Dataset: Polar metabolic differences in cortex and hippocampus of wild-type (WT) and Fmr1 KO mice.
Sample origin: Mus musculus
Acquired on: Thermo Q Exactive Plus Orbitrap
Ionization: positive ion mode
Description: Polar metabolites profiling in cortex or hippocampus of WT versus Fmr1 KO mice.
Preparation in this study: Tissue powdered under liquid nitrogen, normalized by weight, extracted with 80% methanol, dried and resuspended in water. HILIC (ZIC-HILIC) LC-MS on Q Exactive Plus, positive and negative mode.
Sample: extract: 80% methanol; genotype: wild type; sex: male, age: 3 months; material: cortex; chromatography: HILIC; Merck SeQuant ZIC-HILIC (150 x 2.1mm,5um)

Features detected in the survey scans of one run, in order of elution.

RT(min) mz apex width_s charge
4.86 368.142 6.4e4 27 -
4.86 404.217 6.0e4 9 -
4.86 144.081 5.7e4 22 -
4.86 148.076 5.2e4 20 -
4.86 187.144 4.9e4 12 -
4.86 246.133 4.0e4 14 -
4.88 267.058 3.8e5 14 -
4.88 181.053 1.8e5 17 -
4.88 308.091 1.6e5 17 -
4.88 456.065 1.4e5 16 -
4.88 454.119 1.1e5 19 -
4.88 203.103 1.0e5 50 -
4.88 371.032 9.7e4 22 -
4.88 167.083 9.6e4 13 -
4.88 519.113 8.7e4 12 -
4.88 362.085 7.9e4 33 -
4.88 428.204 6.9e4 35 -
4.88 79.055 6.8e4 9 -
4.88 102.047 6.6e4 13 -
4.88 215.048 6.4e4 19 -
4.88 349.050 5.1e4 10 -
4.88 502.334 5.1e4 23 -
4.88 283.032 4.7e4 10 -
4.91 172.112 4.3e5 10 -
4.91 144.066 4.1e5 40 -
4.91 214.099 1.5e5 85 -
4.91 301.139 1.5e5 19 -
4.91 530.529 1.3e5 14 -
4.91 271.143 1.1e5 29 -
4.91 131.064 1.1e5 12 -
4.91 430.302 1.1e5 19 -
4.91 198.128 1.0e5 19 -
4.91 317.182 1.0e5 26 -
4.91 121.078 9.8e4 20 -
4.91 126.091 7.7e4 39 -
4.91 458.308 7.2e4 23 -
4.91 374.105 6.4e4 13 -
4.91 239.970 6.2e4 10 -
4.91 166.099 4.5e4 10 -
4.93 132.102 6.1e5 6 -
4.93 86.061 5.7e5 203 -
4.93 138.055 4.0e5 9 -
4.93 190.107 3.4e5 144 -
4.93 245.077 2.5e5 19 -
4.93 255.145 1.8e5 26 -
4.93 468.065 1.4e5 17 -
4.93 283.128 1.3e5 22 -
4.93 269.074 1.2e5 16 -
4.93 89.071 8.2e4 99 -
4.93 346.160 7.3e4 43 -
4.93 316.284 7.2e4 53 -
4.93 479.051 6.7e4 22 -
4.93 339.163 6.5e4 26 -
4.93 121.065 6.4e4 10 -
4.93 118.123 6.1e4 38 -
4.93 253.216 5.1e4 30 -
4.95 533.110 1.6e5 20 -
4.95 114.038 1.3e5 20 -
4.95 175.108 1.1e5 29 -
4.95 334.113 4.7e4 23 -
4.98 104.107 5.0e5 6 -
4.98 119.086 5.0e5 13 -
4.98 302.125 4.3e5 13 1
4.98 87.092 2.1e5 58 -
4.98 289.040 1.9e5 29 -
4.98 227.139 1.5e5 40 -
4.98 147.065 9.8e4 50 -
4.98 142.123 8.0e4 86 -
4.98 118.091 5.8e4 14 -
4.98 178.086 5.5e4 10 -
5.00 129.102 2.2e5 212 -
5.00 202.014 1.8e5 23 -
5.00 246.145 1.7e5 23 -
5.00 401.250 1.6e5 33 -
5.00 784.733 1.3e5 36 -
5.00 223.996 1.1e5 20 -
5.00 152.038 6.9e4 19 -
5.00 118.082 6.8e4 22 -
5.00 339.264 4.4e4 19 -
5.03 243.185 1.4e5 26 -
5.03 123.081 5.9e4 12 -
5.05 111.021 2.8e5 33 -
5.05 330.059 1.6e5 32 -
5.05 159.084 1.1e5 33 -
5.05 98.060 6.1e4 43 -
5.05 689.158 5.7e4 17 -
5.05 316.102 4.7e4 19 -
5.05 307.151 4.5e4 10 -
5.07 140.071 1.2e5 26 -
5.07 120.066 1.1e5 32 -
5.07 232.064 8.2e4 26 -
5.07 89.108 7.4e4 33 -
5.07 175.131 7.0e4 46 -
5.10 114.055 3.9e5 37 -
5.10 139.098 3.4e5 17 -
5.10 139.061 1.8e5 20 -
5.10 122.097 7.9e4 30 -
5.10 163.075 6.1e4 55 -
5.10 251.200 5.4e4 33 -
5.10 99.056 5.1e4 30 -
5.10 156.050 4.4e4 9 -
5.12 279.093 3.3e5 7 -
5.12 184.081 2.1e5 231 -
5.12 364.136 1.2e5 17 -
5.12 186.076 8.9e4 21 -
5.15 72.081 5.5e5 88 -
5.15 137.037 3.3e5 13 -
5.15 102.092 3.1e5 34 -
5.15 137.027 2.3e5 13 -
5.15 120.102 1.5e5 19 -
5.15 122.035 1.5e5 17 -
5.15 159.075 1.0e5 9 -
5.15 269.124 9.3e4 37 -
5.15 99.092 8.4e4 17 -
5.15 178.035 8.3e4 73 -
5.15 109.076 6.9e4 68 -
5.15 201.087 6.1e4 24 -
5.15 314.269 6.0e4 24 -
5.17 94.040 2.1e5 19 -
5.17 283.140 2.0e5 42 -
5.17 241.179 7.1e4 19 -
5.17 183.101 7.0e4 20 -
5.17 115.095 6.2e4 40 -
5.19 273.084 3.8e5 16 -
5.19 228.098 3.1e5 21 -
5.19 102.055 1.8e5 24 -
5.19 169.097 1.3e5 24 -
5.19 224.114 9.7e4 17 -
5.19 417.376 9.7e4 65 -
5.19 256.263 8.3e4 93 -
5.19 214.053 7.6e4 16 -
5.19 120.089 7.5e4 53 -
5.19 172.133 6.1e4 62 -
5.19 167.154 5.9e4 33 -
5.22 110.035 6.6e5 20 -
5.22 120.019 9.4e4 17 -
5.22 128.954 7.8e4 21 -
5.24 137.030 5.1e5 10 -
5.24 181.010 3.1e5 20 -
5.24 137.065 2.6e5 7 -
5.24 204.094 2.2e5 11 -
5.24 136.993 1.8e5 11 -
5.24 208.098 1.1e5 13 -
5.24 164.038 7.7e4 21 -
5.24 196.983 7.3e4 20 -
5.24 101.116 5.4e4 17 -
5.27 240.109 2.5e5 29 -
5.27 160.025 1.4e5 24 -
5.27 156.138 8.2e4 47 -
5.27 209.092 8.2e4 10 -
5.27 141.091 6.3e4 24 -
5.27 122.071 5.9e4 45 -
5.27 116.062 4.7e4 14 -
5.29 127.016 3.0e5 190 -
5.29 143.154 1.3e5 39 -
5.29 137.076 1.1e5 16 -
5.29 105.074 9.4e4 62 -
5.29 200.054 6.5e4 13 -
5.29 79.022 5.0e4 21 -
5.31 174.076 1.4e5 44 -
5.31 258.108 8.7e4 11 -
5.31 296.062 7.4e4 11 -
5.31 156.102 7.3e4 14 -
5.31 334.113 5.5e4 10 -
5.34 152.071 1.9e5 33 -
5.34 232.191 6.1e4 13 -
5.36 243.170 3.0e5 30 -
5.36 328.096 1.3e5 9 -
5.36 204.087 7.9e4 21 -
5.36 176.066 7.6e4 16 -
5.38 416.373 3.6e5 329 -
5.38 688.155 2.3e5 52 -
5.38 204.102 1.7e5 31 -
5.38 204.149 1.5e5 11 -
5.38 232.169 6.3e4 27 -
5.38 149.060 4.4e4 9 -
5.41 204.174 7.7e4 16 -
5.43 96.081 3.4e5 255 -
5.43 204.104 2.3e5 20 -
5.43 204.145 1.9e5 30 -
5.43 228.084 6.5e4 9 -
5.43 115.095 5.2e4 13 -
5.43 133.101 4.3e4 11 -
5.46 76.076 3.7e5 14 -
5.46 241.079 2.5e5 30 -
5.46 118.082 1.3e5 13 -
5.46 121.072 1.0e5 16 -
5.46 159.149 7.1e4 36 -
5.48 443.081 6.4e4 10 -
5.50 120.091 7.9e4 11 -
5.50 211.200 5.1e4 11 -
5.53 118.082 2.0e5 10 -
5.53 175.131 7.1e4 30 -
5.55 205.121 6.4e5 26 -
5.55 183.185 4.2e5 6 -
5.55 73.077 4.1e5 9 -
5.55 76.076 3.8e5 10 -
5.55 156.042 3.3e5 13 -
5.55 97.076 2.8e5 30 -
5.55 172.112 2.8e5 13 -
